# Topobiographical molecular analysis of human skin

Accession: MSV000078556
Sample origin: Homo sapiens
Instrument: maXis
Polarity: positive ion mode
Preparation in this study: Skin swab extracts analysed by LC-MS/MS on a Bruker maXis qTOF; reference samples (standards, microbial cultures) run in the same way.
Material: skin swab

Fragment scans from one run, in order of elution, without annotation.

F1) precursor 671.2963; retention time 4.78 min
671.288 (100), 669.461 (2), 669.403 (2), 669.273 (4), 668.336 (3), 652.443 (3), 652.376 (3), 652.320 (3), 650.309 (6), 636.456 (3), 552.346 (2), 497.256 (2), 455.204 (3), 439.945 (2), 439.257 (3), 427.119 (2), 387.185 (3), 360.991 (2), 354.220 (4), 353.232 (3), 350.240 (3), 349.141 (2), 348.231 (2), 338.102 (2), 329.128 (2), 327.229 (3), 319.240 (2), 276.166 (2), 272.166 (3), 266.096 (3), 248.119 (3), 149.059 (4), 146.988 (3), 111.045 (2), 105.032 (3), 95.049 (2)

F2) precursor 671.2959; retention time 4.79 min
671.289 (100), 669.457 (2), 669.274 (5), 668.385 (3), 668.343 (5), 651.463 (2), 651.301 (3), 650.310 (3), 625.368 (3), 570.693 (2), 490.799 (2), 402.694 (3), 387.173 (4), 374.127 (2), 367.873 (2), 365.132 (5), 364.213 (2), 354.227 (3), 337.096 (3), 333.162 (2), 315.112 (2), 311.229 (3), 308.213 (4), 284.177 (3), 243.161 (3), 210.155 (2), 209.124 (2), 189.119 (2), 182.853 (3), 175.086 (2), 174.127 (3), 156.075 (3), 146.088 (2), 138.978 (2), 133.088 (4), 115.073 (2)

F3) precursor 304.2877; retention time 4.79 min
304.283 (100), 284.114 (10), 256.247 (7), 252.201 (7), 251.200 (13), 243.094 (10), 240.881 (10), 225.176 (9), 217.206 (9), 215.183 (9), 212.862 (7), 205.192 (7), 205.112 (8), 188.073 (7), 187.915 (7), 187.153 (7), 187.134 (7), 163.146 (9), 149.129 (8), 122.079 (27), 113.093 (7), 113.053 (6)

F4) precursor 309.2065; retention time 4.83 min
307.195 (36), 298.145 (40), 293.203 (38), 293.177 (38), 290.175 (56), 289.211 (44), 286.283 (38), 283.159 (44), 275.198 (68), 275.166 (64), 274.141 (40), 273.184 (100), 265.237 (40), 255.906 (48), 219.206 (38), 218.195 (42), 216.074 (64), 211.104 (44), 205.121 (40), 191.141 (32), 188.079 (46), 177.110 (50), 171.094 (38), 141.018 (44), 109.099 (46), 105.034 (42)

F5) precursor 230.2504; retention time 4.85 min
230.248 (100), 228.266 (5), 228.154 (6), 215.078 (7), 213.237 (5), 199.058 (6), 195.061 (7), 186.956 (6), 164.154 (5), 150.065 (7), 141.960 (9), 128.058 (6), 123.116 (7), 105.936 (6), 105.034 (6), 103.074 (6)

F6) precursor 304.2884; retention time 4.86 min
304.285 (100), 287.279 (7), 286.274 (58), 284.212 (4), 271.225 (4), 269.267 (11), 269.212 (5), 268.263 (33), 256.262 (10), 253.216 (4), 252.204 (5), 251.237 (5), 251.201 (16), 250.254 (4), 247.059 (2), 242.248 (4), 240.278 (3), 238.248 (3), 234.228 (3), 233.188 (5), 217.196 (2), 215.037 (2), 205.201 (2), 197.194 (3), 195.052 (3), 166.183 (3), 139.111 (2), 135.112 (3), 134.111 (2), 125.129 (2), 123.118 (4), 122.103 (2), 121.101 (2), 112.964 (2), 97.099 (2), 83.109 (2)

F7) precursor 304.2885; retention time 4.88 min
302.276 (6), 288.278 (5), 287.276 (14), 287.101 (6), 286.273 (100), 284.228 (9), 270.215 (7), 269.262 (9), 269.211 (19), 268.263 (59), 257.266 (16), 256.261 (49), 253.216 (10), 251.200 (37), 250.253 (7), 242.253 (11), 239.248 (8), 238.254 (17), 237.260 (6), 236.220 (6), 224.165 (6), 215.173 (6), 193.188 (6), 191.097 (6), 191.047 (5), 163.078 (6), 151.105 (6), 149.100 (6), 135.117 (5), 125.132 (13), 123.119 (8), 122.077 (10), 118.086 (6), 113.057 (5), 104.074 (5), 95.090 (5)

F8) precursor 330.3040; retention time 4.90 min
330.302 (9), 321.047 (5), 312.288 (12), 295.280 (16), 294.278 (69), 283.116 (7), 282.281 (5), 279.039 (5), 277.223 (8), 276.282 (5), 266.988 (5), 264.270 (25), 251.240 (5), 238.889 (5), 236.247 (5), 234.983 (5), 228.233 (5), 223.163 (5), 213.207 (6), 211.205 (5), 209.047 (6), 201.049 (7), 200.043 (9), 193.198 (5), 193.158 (5), 191.041 (8), 176.995 (8), 150.060 (9), 149.060 (100), 143.006 (5), 142.097 (5), 131.084 (6), 129.057 (5), 127.115 (5), 107.075 (6), 105.032 (14)

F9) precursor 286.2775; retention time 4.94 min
284.292 (6), 284.140 (4), 270.276 (9), 269.267 (27), 269.160 (5), 268.261 (100), 268.146 (5), 267.199 (5), 261.233 (5), 253.222 (6), 252.252 (6), 251.214 (6), 250.186 (5), 243.233 (4), 239.913 (5), 229.213 (6), 221.182 (5), 217.197 (5), 207.208 (6), 193.155 (6), 188.150 (5), 187.112 (6), 185.021 (5), 181.125 (6), 178.172 (5), 166.072 (6), 163.106 (5), 163.073 (6), 153.091 (6), 136.117 (6), 118.083 (5), 113.060 (5), 105.034 (5), 103.074 (5), 96.091 (6)

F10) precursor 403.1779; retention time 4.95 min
403.172 (100), 401.190 (6), 388.290 (7), 386.316 (6), 367.168 (9), 366.144 (8), 365.130 (6), 356.878 (7), 355.103 (7), 333.090 (9), 331.223 (7), 273.095 (7), 265.078 (7), 263.101 (7), 251.132 (7), 211.148 (8), 209.136 (7), 200.122 (9), 195.130 (6), 187.137 (7), 164.077 (8), 153.054 (10), 147.113 (7), 113.060 (9)

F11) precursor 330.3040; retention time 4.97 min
313.334 (3), 313.293 (4), 312.290 (13), 312.250 (9), 301.164 (3), 295.282 (28), 295.214 (3), 294.278 (100), 292.264 (7), 282.285 (4), 278.222 (4), 277.253 (5), 276.268 (3), 271.147 (3), 265.263 (5), 264.268 (12), 251.211 (3), 240.061 (3), 238.226 (5), 237.221 (7), 228.226 (4), 219.217 (4), 213.137 (3), 210.152 (3), 195.100 (3), 191.145 (3), 175.015 (3), 163.156 (3), 155.143 (3), 150.062 (8), 149.060 (59), 136.073 (3), 123.069 (3), 107.079 (4), 105.034 (9), 95.086 (4)

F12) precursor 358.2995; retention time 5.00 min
356.710 (6), 356.278 (13), 340.309 (6), 338.280 (6), 335.220 (6), 331.227 (7), 323.170 (6), 312.181 (6), 303.184 (6), 300.230 (6), 300.198 (6), 299.266 (14), 299.222 (10), 290.128 (8), 287.222 (6), 279.148 (6), 263.230 (8), 257.073 (6), 225.184 (8), 204.103 (6), 182.036 (6), 177.051 (6), 174.135 (7), 169.123 (6), 164.078 (12), 163.074 (100), 154.124 (7), 149.102 (7), 127.005 (6), 116.069 (6), 108.871 (6), 107.083 (7), 106.039 (12), 105.033 (32), 104.076 (6), 101.061 (7)

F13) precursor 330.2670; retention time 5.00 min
328.201 (7), 313.264 (12), 312.248 (26), 308.890 (7), 303.144 (8), 296.202 (6), 295.224 (9), 294.276 (21), 294.249 (9), 283.203 (10), 270.280 (8), 269.167 (7), 267.173 (7), 265.214 (8), 262.224 (7), 260.228 (6), 255.020 (7), 251.200 (12), 238.223 (6), 237.217 (9), 227.035 (7), 205.107 (7), 195.136 (8), 185.121 (7), 167.104 (8), 163.073 (7), 155.102 (9), 150.067 (8), 149.060 (100), 148.034 (7), 139.119 (6), 135.119 (7), 133.104 (6), 123.122 (9), 105.034 (26), 95.086 (7)

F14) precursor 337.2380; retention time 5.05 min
337.234 (100), 335.215 (39), 335.183 (29), 321.204 (22), 318.214 (23), 313.246 (27), 311.187 (19), 309.163 (24), 298.715 (24), 296.051 (20), 293.188 (20), 285.221 (22), 277.126 (20), 277.086 (24), 251.189 (22), 235.167 (22), 225.110 (19), 225.068 (24), 216.153 (20), 209.196 (26), 185.051 (27), 151.110 (19), 145.106 (27), 137.135 (21), 119.085 (24), 105.074 (34)

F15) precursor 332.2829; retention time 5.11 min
330.297 (26), 314.268 (11), 306.192 (8), 296.244 (6), 295.196 (10), 294.278 (9), 293.172 (7), 287.223 (7), 270.277 (8), 267.161 (10), 259.869 (7), 211.107 (8), 200.049 (10), 187.109 (8), 185.162 (9), 167.148 (7), 157.120 (9), 150.063 (15), 149.060 (100), 125.094 (8), 122.083 (8), 111.048 (9), 107.073 (8), 105.072 (9), 105.034 (50), 104.123 (7), 104.071 (20)

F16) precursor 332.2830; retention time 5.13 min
330.305 (9), 330.197 (8), 330.135 (7), 315.252 (8), 313.256 (7), 307.236 (8), 280.236 (12), 279.225 (8), 277.210 (7), 276.868 (9), 270.268 (7), 269.271 (6), 262.118 (10), 252.142 (9), 251.236 (7), 249.211 (8), 235.145 (9), 229.093 (7), 209.116 (8), 201.094 (8), 163.144 (7), 153.128 (7), 151.115 (10), 150.062 (19), 149.060 (100), 130.043 (8), 124.987 (8), 123.047 (7), 119.087 (8), 109.103 (10), 105.034 (28)

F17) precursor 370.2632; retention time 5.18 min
370.261 (15), 354.265 (17), 353.248 (30), 352.249 (85), 334.240 (16), 324.251 (11), 295.224 (53), 279.227 (13), 278.217 (36), 277.215 (78), 269.264 (29), 269.194 (30), 268.263 (100), 268.189 (96), 250.181 (39), 229.123 (13), 228.123 (75), 210.114 (20), 200.126 (29), 193.159 (78), 189.110 (35), 182.118 (39), 175.144 (15), 172.107 (10), 171.101 (86), 169.122 (14), 155.109 (17), 153.088 (18), 152.119 (14), 151.112 (13), 149.134 (12), 126.102 (11), 125.096 (18), 123.117 (23), 119.084 (13), 109.102 (12)

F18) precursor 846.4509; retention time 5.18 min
807.995 (4), 566.331 (4), 530.321 (3), 498.272 (3), 476.288 (3), 475.763 (3), 438.198 (8), 438.041 (3), 437.192 (100), 435.285 (5), 433.241 (6), 432.237 (22), 417.214 (9), 416.213 (29), 415.211 (84), 384.140 (6), 378.189 (3), 337.112 (3), 323.846 (3), 295.121 (4), 281.136 (11), 281.022 (4), 245.941 (5), 241.039 (3), 233.116 (3), 207.099 (4), 181.099 (5), 167.073 (4), 136.081 (6), 135.081 (21), 133.067 (5), 129.055 (5), 120.088 (9), 119.085 (54), 107.085 (5), 91.056 (3)

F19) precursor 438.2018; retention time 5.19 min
436.288 (100), 435.282 (97), 434.299 (34), 418.291 (33), 417.270 (31), 416.291 (29), 409.108 (29), 407.826 (27), 374.709 (33), 349.167 (29), 306.032 (30), 305.187 (39), 266.109 (29), 247.131 (29), 232.900 (30), 230.026 (34), 183.981 (29), 179.063 (31), 179.033 (31), 165.092 (30), 151.105 (27), 122.041 (44), 120.081 (36)

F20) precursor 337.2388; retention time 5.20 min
337.235 (100), 335.217 (43), 335.180 (26), 321.222 (17), 318.231 (17), 317.229 (17), 317.154 (19), 313.116 (15), 311.190 (15), 301.260 (17), 293.123 (15), 287.172 (17), 281.042 (21), 277.092 (17), 275.100 (18), 271.265 (15), 265.217 (17), 223.086 (16), 206.076 (17), 197.130 (15), 182.095 (18), 173.126 (17), 167.017 (21), 149.135 (17), 117.975 (18), 117.001 (17), 99.070 (17), 95.084 (18)

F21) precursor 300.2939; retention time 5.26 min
300.296 (6), 298.269 (5), 284.295 (7), 283.282 (20), 282.280 (100), 265.246 (5), 264.272 (9), 263.162 (6), 257.250 (3), 253.271 (5), 252.270 (27), 235.212 (7), 233.231 (5), 229.216 (5), 227.221 (6), 226.045 (6), 219.027 (5), 215.063 (5), 163.079 (6), 154.989 (5), 139.993 (6), 137.126 (6), 136.988 (6), 135.075 (9), 128.116 (5), 121.099 (5), 119.085 (5), 117.052 (7), 109.108 (7), 93.059 (6)

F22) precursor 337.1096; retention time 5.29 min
335.336 (12), 335.215 (100), 320.217 (10), 311.191 (10), 304.132 (11), 303.116 (10), 290.189 (11), 277.139 (14), 264.237 (13), 263.234 (29), 245.220 (14), 221.115 (12), 211.096 (10), 197.121 (12), 180.182 (11), 171.117 (12), 149.110 (11), 145.104 (14), 143.009 (12), 133.966 (12), 121.101 (12), 110.102 (10), 93.070 (10)

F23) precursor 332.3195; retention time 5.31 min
332.315 (100), 327.236 (6), 315.354 (5), 315.313 (4), 314.306 (35), 314.222 (4), 314.158 (4), 313.133 (4), 298.200 (4), 297.293 (6), 296.335 (5), 296.296 (24), 295.278 (4), 287.044 (4), 285.187 (4), 284.298 (9), 279.267 (4), 277.211 (3), 257.985 (5), 249.167 (4), 231.205 (4), 226.173 (4), 223.068 (4), 208.171 (5), 191.005 (4), 177.154 (4), 156.105 (5), 155.103 (4), 150.064 (7), 149.059 (55), 133.100 (5), 123.119 (6), 119.083 (5), 106.036 (7), 105.034 (23), 95.086 (4)

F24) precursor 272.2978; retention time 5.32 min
272.294 (100), 256.233 (7), 255.231 (12), 248.969 (5), 248.113 (5), 244.114 (6), 237.183 (5), 231.171 (6), 229.214 (4), 229.177 (5), 224.234 (5), 200.173 (6), 181.158 (11), 176.975 (5), 164.075 (6), 148.123 (6), 135.112 (5), 111.083 (4)

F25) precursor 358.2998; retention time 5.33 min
358.294 (38), 343.210 (5), 342.274 (5), 341.253 (6), 340.288 (6), 339.247 (5), 338.270 (6), 325.196 (6), 325.050 (5), 323.235 (5), 320.275 (5), 299.201 (3), 295.220 (5), 285.194 (5), 265.026 (5), 259.062 (6), 245.229 (5), 233.222 (5), 213.039 (5), 197.194 (6), 164.079 (11), 163.075 (100), 139.976 (6), 123.040 (4), 122.080 (12), 119.087 (5), 109.103 (6), 105.067 (6), 105.033 (29), 104.094 (5), 104.069 (20), 97.103 (6)

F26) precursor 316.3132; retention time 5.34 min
301.215 (7), 299.252 (10), 296.290 (8), 296.133 (6), 285.170 (6), 281.249 (5), 268.189 (5), 263.237 (6), 255.290 (4), 246.222 (5), 245.222 (4), 235.208 (13), 228.067 (6), 217.193 (13), 215.189 (5), 214.079 (6), 207.172 (8), 203.166 (5), 194.200 (7), 193.196 (5), 161.128 (5), 151.083 (6), 150.065 (13), 149.059 (100), 147.113 (4), 145.102 (5), 139.107 (4), 131.052 (4), 130.057 (5), 106.083 (5), 106.039 (5), 105.033 (27), 99.080 (5), 98.101 (5), 97.099 (5), 95.086 (7)

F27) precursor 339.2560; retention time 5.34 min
337.233 (4), 337.104 (100), 325.243 (3), 325.039 (2), 315.047 (2), 301.215 (2), 301.146 (2), 300.195 (2), 299.176 (2), 283.019 (2), 279.241 (2), 260.174 (2), 247.910 (2), 242.111 (2), 230.099 (4), 229.113 (2), 225.098 (2), 223.095 (4), 219.021 (2), 200.995 (2), 195.166 (3), 163.070 (2), 159.967 (2), 143.954 (2), 123.116 (3), 105.035 (2), 97.969 (2)

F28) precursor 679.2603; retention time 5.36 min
677.463 (5), 645.411 (5), 639.771 (5), 541.136 (6), 526.249 (4), 516.754 (5), 504.336 (6), 503.220 (5), 460.183 (4), 410.815 (4), 368.173 (5), 367.286 (4), 367.137 (8), 366.139 (40), 365.228 (6), 365.135 (100), 363.326 (4), 362.697 (5), 362.325 (7), 362.202 (5), 339.108 (7), 338.104 (11), 337.103 (63), 334.092 (4), 326.230 (4), 320.673 (4), 320.189 (4), 293.061 (4), 265.009 (4), 245.140 (4), 215.136 (5), 161.995 (4), 150.062 (4), 149.062 (4), 133.067 (4), 105.029 (5)

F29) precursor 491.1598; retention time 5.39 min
476.115 (5), 475.106 (19), 389.096 (2), 371.079 (8), 353.071 (2), 336.097 (3), 335.098 (10), 334.096 (100), 267.054 (4), 249.045 (5), 160.992 (4), 149.059 (15), 105.034 (12)

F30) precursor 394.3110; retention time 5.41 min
394.307 (100), 392.237 (5), 387.236 (5), 382.707 (6), 377.288 (5), 376.291 (4), 374.242 (4), 356.273 (5), 349.302 (7), 347.194 (5), 339.210 (5), 332.774 (5), 323.256 (5), 311.163 (5), 285.162 (5), 259.059 (6), 258.093 (6), 233.113 (5), 227.179 (5), 221.121 (5), 218.154 (5), 189.114 (6), 157.077 (5), 156.075 (15), 149.061 (5), 149.017 (5), 133.083 (5), 112.087 (5), 110.070 (36), 96.956 (5), 93.046 (4)

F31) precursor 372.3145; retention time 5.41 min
372.310 (100), 370.263 (8), 354.305 (5), 332.219 (6), 329.135 (6), 324.226 (7), 317.019 (5), 313.234 (13), 294.206 (5), 269.029 (6), 264.134 (6), 263.714 (6), 251.200 (5), 231.092 (9), 207.068 (6), 204.032 (7), 201.148 (5), 198.225 (5), 171.141 (6), 149.058 (39), 111.079 (6), 106.065 (6), 105.070 (5), 105.032 (6)

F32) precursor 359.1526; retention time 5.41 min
357.197 (7), 352.164 (7), 343.232 (6), 264.240 (6), 259.718 (7), 258.100 (8), 201.160 (6), 197.051 (7), 195.108 (8), 193.075 (6), 182.170 (7), 171.127 (9), 165.086 (7), 164.079 (12), 163.113 (16), 163.075 (100), 159.048 (6), 151.154 (7), 150.180 (7), 150.062 (20), 149.059 (89), 135.008 (6), 133.097 (6), 131.082 (10), 130.050 (9), 128.112 (8), 123.113 (6), 121.101 (7), 117.003 (8), 116.005 (7), 114.955 (6), 108.906 (6), 107.081 (7), 106.041 (9), 105.060 (6), 105.033 (68)

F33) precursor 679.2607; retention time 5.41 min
676.292 (5), 662.383 (6), 641.356 (5), 640.334 (5), 627.184 (5), 575.300 (5), 568.145 (5), 536.308 (5), 476.326 (5), 471.314 (5), 463.238 (5), 431.271 (5), 427.218 (5), 378.126 (5), 367.145 (8), 366.136 (29), 365.136 (100), 338.109 (6), 337.104 (75), 332.143 (5), 329.221 (5), 316.315 (5), 277.811 (5), 277.208 (5), 276.147 (5), 242.111 (5), 232.112 (6), 223.136 (5), 205.078 (5), 191.099 (4), 175.062 (6), 173.128 (5), 164.077 (4), 133.086 (5), 107.083 (5), 99.047 (5)

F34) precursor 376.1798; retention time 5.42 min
374.252 (4), 361.267 (5), 356.320 (3), 346.160 (3), 338.298 (3), 337.103 (5), 336.141 (3), 335.223 (3), 335.158 (3), 335.001 (3), 331.176 (3), 329.193 (3), 322.274 (3), 311.184 (3), 295.165 (3), 294.118 (5), 292.187 (3), 289.143 (3), 269.196 (4), 235.081 (3), 230.207 (4), 198.032 (4), 192.997 (3), 191.096 (4), 180.975 (3), 164.072 (3), 150.062 (19), 149.115 (3), 149.059 (100), 148.952 (4), 143.997 (3), 137.128 (4), 133.102 (4), 123.085 (4), 105.034 (16), 97.007 (3)

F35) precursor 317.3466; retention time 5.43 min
315.705 (4), 315.185 (4), 314.130 (5), 310.893 (4), 299.300 (4), 298.265 (5), 297.301 (4), 283.153 (5), 252.198 (4), 247.078 (4), 239.058 (5), 233.189 (5), 222.104 (4), 221.216 (5), 212.094 (6), 209.055 (4), 203.005 (4), 195.064 (4), 177.123 (5), 175.141 (4), 171.135 (4), 168.926 (5), 167.140 (5), 155.138 (5), 151.067 (5), 150.064 (26), 149.060 (100), 141.162 (4), 135.121 (4), 116.975 (4), 106.036 (4), 105.032 (49)

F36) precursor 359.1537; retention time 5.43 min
357.236 (5), 346.708 (5), 337.159 (6), 336.225 (4), 331.169 (5), 326.690 (6), 322.302 (4), 320.196 (5), 315.178 (4), 313.232 (4), 304.222 (4), 301.695 (4), 294.694 (4), 235.966 (4), 235.209 (5), 217.143 (4), 215.177 (4), 200.125 (4), 189.114 (4), 176.108 (4), 164.079 (12), 163.075 (100), 163.027 (4), 150.063 (7), 149.060 (21), 135.114 (4), 133.100 (4), 133.026 (5), 119.048 (4), 105.033 (42), 98.975 (4), 97.107 (5)

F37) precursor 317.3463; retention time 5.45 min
300.263 (12), 299.135 (5), 295.090 (7), 281.253 (10), 279.188 (6), 275.120 (7), 273.184 (7), 271.178 (6), 264.231 (6), 263.233 (15), 263.197 (5), 263.168 (5), 251.198 (6), 246.231 (6), 208.185 (7), 203.174 (5), 194.159 (6), 179.141 (10), 175.144 (6), 173.118 (8), 173.042 (6), 165.124 (6), 165.064 (6), 155.140 (6), 151.151 (6), 150.065 (13), 149.060 (100), 147.116 (8), 141.834 (5), 127.113 (10), 125.131 (8), 113.093 (6), 106.999 (5), 105.033 (31), 93.072 (5), 91.054 (6)

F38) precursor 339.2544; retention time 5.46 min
339.250 (57), 337.230 (2), 337.104 (100), 323.249 (2), 322.306 (2), 315.107 (2), 297.174 (3), 252.138 (3), 244.080 (2), 230.096 (3), 229.107 (4), 214.056 (2), 212.086 (5), 209.141 (2), 208.142 (2), 190.056 (2), 177.162 (2), 177.083 (2), 175.102 (2), 169.151 (2), 162.142 (3), 161.098 (2), 153.086 (2), 149.025 (2), 145.101 (2), 141.957 (3), 141.824 (2), 141.124 (2), 135.114 (2), 132.001 (2), 115.951 (2), 106.048 (4), 104.060 (2)

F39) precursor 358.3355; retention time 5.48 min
358.337 (6), 356.194 (6), 349.676 (6), 342.165 (6), 341.338 (5), 340.323 (11), 339.104 (6), 336.754 (7), 333.235 (5), 324.301 (6), 322.309 (38), 321.724 (6), 305.277 (6), 295.222 (5), 295.196 (5), 292.299 (18), 290.284 (5), 287.152 (7), 281.142 (6), 278.292 (6), 276.927 (5), 265.013 (7), 261.150 (6), 245.115 (5), 209.147 (5), 208.989 (6), 177.091 (5), 164.076 (19), 163.075 (100), 158.129 (6), 156.107 (6), 147.077 (5), 132.078 (5), 107.046 (7), 106.038 (5), 105.034 (60)

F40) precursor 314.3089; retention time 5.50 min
314.306 (15), 298.297 (7), 297.299 (28), 297.242 (5), 296.295 (82), 296.234 (7), 295.232 (6), 295.196 (10), 286.195 (6), 281.212 (7), 279.231 (7), 277.210 (8), 269.179 (7), 267.295 (6), 266.907 (7), 266.289 (7), 251.200 (6), 243.201 (7), 235.201 (5), 223.067 (9), 217.201 (9), 214.050 (6), 213.965 (6), 210.992 (9), 206.202 (8), 205.181 (7), 193.157 (7), 182.122 (7), 165.120 (8), 163.075 (7), 151.078 (7), 150.064 (24), 149.059 (100), 123.124 (8), 105.033 (46)
